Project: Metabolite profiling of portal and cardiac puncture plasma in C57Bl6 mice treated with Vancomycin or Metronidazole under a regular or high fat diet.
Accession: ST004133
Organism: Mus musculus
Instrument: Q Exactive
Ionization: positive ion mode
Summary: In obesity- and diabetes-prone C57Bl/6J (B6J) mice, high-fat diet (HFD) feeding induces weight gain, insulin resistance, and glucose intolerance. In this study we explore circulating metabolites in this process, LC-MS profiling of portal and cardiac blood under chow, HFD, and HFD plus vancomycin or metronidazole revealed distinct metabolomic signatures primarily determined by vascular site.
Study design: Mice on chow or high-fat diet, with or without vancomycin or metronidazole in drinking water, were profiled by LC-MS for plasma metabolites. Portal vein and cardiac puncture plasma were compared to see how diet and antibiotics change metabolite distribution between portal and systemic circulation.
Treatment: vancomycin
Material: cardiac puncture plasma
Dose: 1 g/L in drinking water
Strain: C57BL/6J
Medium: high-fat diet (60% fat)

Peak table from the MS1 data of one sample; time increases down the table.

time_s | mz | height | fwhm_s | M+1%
466 | 567.321 | 4.8e5 | 3 | -
466 | 207.997 | 4.8e5 | 3 | -
466 | 158.921 | 2.6e5 | 6 | -
467 | 511.356 | 1.6e6 | 3 | -
467 | 164.028 | 1.9e5 | 3 | -
467 | 282.117 | 3.1e5 | 3 | -
467 | 242.924 | 1.9e5 | 4 | -
467 | 130.586 | 1.8e5 | 2 | -
467 | 612.319 | 1.9e5 | 2 | -
467 | 102.127 | 2.6e6 | 7 | -
467 | 512.359 | 4.1e5 | 3 | -
467 | 81.016 | 3.0e5 | 2 | -
468 | 626.277 | 5.7e5 | 3 | -
468 | 532.335 | 4.4e5 | 3 | -
468 | 532.277 | 2.6e5 | 3 | -
468 | 146.979 | 1.8e5 | 2 | -
468 | 130.086 | 5.6e5 | 4 | -
468 | 150.112 | 3.8e5 | 3 | -
468 | 139.122 | 2.2e5 | 6 | -
468 | 181.960 | 5.0e5 | 3 | -
468 | 128.106 | 2.5e5 | 5 | -
468 | 603.281 | 2.1e5 | 6 | -
468 | 627.280 | 2.0e5 | 2 | -
468 | 423.272 | 1.8e5 | 2 | -
469 | 610.304 | 2.7e5 | 3 | 33
469 | 561.292 | 2.2e5 | 3 | -
469 | 150.013 | 3.6e5 | 4 | -
469 | 165.987 | 6.3e5 | 3 | -
469 | 318.189 | 2.8e5 | 3 | -
469 | 246.168 | 1.1e6 | 5 | -
469 | 478.325 | 6.3e5 | 3 | -
469 | 502.325 | 2.3e5 | 4 | -
469 | 465.784 | 2.3e5 | 2 | -
469 | 128.070 | 1.7e5 | 7 | -
470 | 130.082 | 2.2e5 | 4 | -
470 | 508.337 | 6.7e5 | 4 | 34
470 | 88.039 | 3.8e5 | 4 | -
471 | 510.389 | 6.4e5 | 4 | -
471 | 478.311 | 1.8e5 | 5 | -
471 | 124.082 | 8.9e5 | 5 | -
